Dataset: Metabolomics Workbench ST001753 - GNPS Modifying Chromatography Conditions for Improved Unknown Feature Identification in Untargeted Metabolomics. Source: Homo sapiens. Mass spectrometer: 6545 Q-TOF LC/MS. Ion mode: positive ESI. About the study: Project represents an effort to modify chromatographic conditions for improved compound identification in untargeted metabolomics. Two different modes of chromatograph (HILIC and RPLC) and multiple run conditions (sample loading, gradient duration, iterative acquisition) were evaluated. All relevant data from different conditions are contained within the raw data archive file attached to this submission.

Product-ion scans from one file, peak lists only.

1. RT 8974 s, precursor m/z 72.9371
#MZ	Relative [%]
42.034	13
43.040	10
44.012	3
44.050	100
44.096	2
45.052	6
55.935	76
57.057	7
71.069	5
72.937	77

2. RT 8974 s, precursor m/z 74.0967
#MZ	Relative [%]
42.034	2
44.050	34
45.058	5
46.066	100
74.097	16

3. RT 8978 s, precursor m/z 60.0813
#MZ	Relative [%]
44.050	100
45.058	24
45.213	2
60.081	46

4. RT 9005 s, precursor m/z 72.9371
#MZ	Relative [%]
42.035	13
44.050	85
55.935	94
56.048	4
57.055	2
70.065	7
72.938	100

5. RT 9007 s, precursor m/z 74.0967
#MZ	Relative [%]
44.050	36
45.058	6
46.066	100
74.097	15

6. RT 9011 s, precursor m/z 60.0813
#MZ	Relative [%]
42.034	5
43.018	3
43.029	2
44.050	100
44.075	2
45.058	24
60.081	24

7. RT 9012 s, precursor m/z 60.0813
#MZ	Relative [%]
43.019	2
44.050	100
45.058	43
60.079	7

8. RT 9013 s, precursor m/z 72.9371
#MZ	Relative [%]
42.034	11
44.050	100
45.032	2
45.053	12
55.934	71
56.049	7
57.056	9
70.064	20
72.938	65

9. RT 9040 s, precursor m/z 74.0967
#MZ	Relative [%]
44.050	38
45.057	3
46.066	100
74.096	20

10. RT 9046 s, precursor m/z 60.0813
#MZ	Relative [%]
42.035	3
43.019	2
44.050	100
45.058	50
60.081	12

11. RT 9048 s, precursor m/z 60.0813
#MZ	Relative [%]
42.035	4
43.018	4
43.029	3
44.050	100
45.058	42
57.935	3
60.082	43

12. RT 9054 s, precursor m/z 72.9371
#MZ	Relative [%]
42.033	4
43.017	8
44.013	15
44.050	100
44.520	3
45.054	36
45.302	2
55.934	62
57.057	6
72.938	63

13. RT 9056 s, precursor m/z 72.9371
#MZ	Relative [%]
42.034	13
44.050	98
45.033	3
45.053	6
46.065	7
55.934	100
57.034	6
72.937	65

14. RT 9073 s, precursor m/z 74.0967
#MZ	Relative [%]
44.050	35
45.057	3
46.066	100
74.096	29

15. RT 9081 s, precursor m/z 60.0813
#MZ	Relative [%]
43.019	9
43.029	9
44.050	100
45.058	29
60.081	14

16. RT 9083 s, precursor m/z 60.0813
#MZ	Relative [%]
44.050	100
45.058	29
60.081	8

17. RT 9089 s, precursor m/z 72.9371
#MZ	Relative [%]
42.034	4
43.950	2
44.050	98
45.053	12
55.935	100
56.048	3
57.058	11
72.937	70

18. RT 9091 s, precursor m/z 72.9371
#MZ	Relative [%]
42.034	6
42.258	4
43.035	11
44.013	8
44.050	100
44.997	6
55.935	82
70.066	5
72.937	95

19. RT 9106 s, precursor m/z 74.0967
#MZ	Relative [%]
44.050	36
45.058	5
46.066	100
74.097	30

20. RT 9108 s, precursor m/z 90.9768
#MZ	Relative [%]
41.038	11
55.053	70
55.936	9
65.039	100

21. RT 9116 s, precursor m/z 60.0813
#MZ	Relative [%]
43.020	5
44.050	100
45.058	12
60.081	8

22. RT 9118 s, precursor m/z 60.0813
#MZ	Relative [%]
43.017	2
43.029	4
44.050	100
45.058	21
60.081	14

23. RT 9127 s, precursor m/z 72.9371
#MZ	Relative [%]
42.034	2
43.019	2
43.036	10
44.050	100
44.997	4
45.035	6
55.056	3
55.935	63
56.051	6
57.058	2
72.937	82

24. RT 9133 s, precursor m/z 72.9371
#MZ	Relative [%]
42.034	4
44.050	72
44.997	12
45.015	6
45.054	3
55.056	8
55.935	66
57.035	13
57.058	12
70.066	9
72.937	100

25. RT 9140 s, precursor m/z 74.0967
#MZ	Relative [%]
44.050	38
45.058	5
46.066	100
74.097	25

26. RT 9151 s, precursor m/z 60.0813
#MZ	Relative [%]
43.017	3
43.031	2
44.050	100
45.058	17
60.081	17

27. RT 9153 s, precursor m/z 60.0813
#MZ	Relative [%]
43.018	11
43.029	6
44.050	100
45.058	51
60.081	18

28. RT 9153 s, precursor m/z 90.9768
#MZ	Relative [%]
62.981	28
65.040	100
65.070	4

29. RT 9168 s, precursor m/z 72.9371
#MZ	Relative [%]
42.034	9
43.037	11
44.013	5
44.049	57
45.034	16
45.053	15
46.064	3
55.935	100
57.057	10
72.937	74

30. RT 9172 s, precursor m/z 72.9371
#MZ	Relative [%]
42.034	8
44.013	8
44.050	61
45.032	5
53.038	7
55.934	100
56.593	2
58.042	5
70.066	13
72.937	53
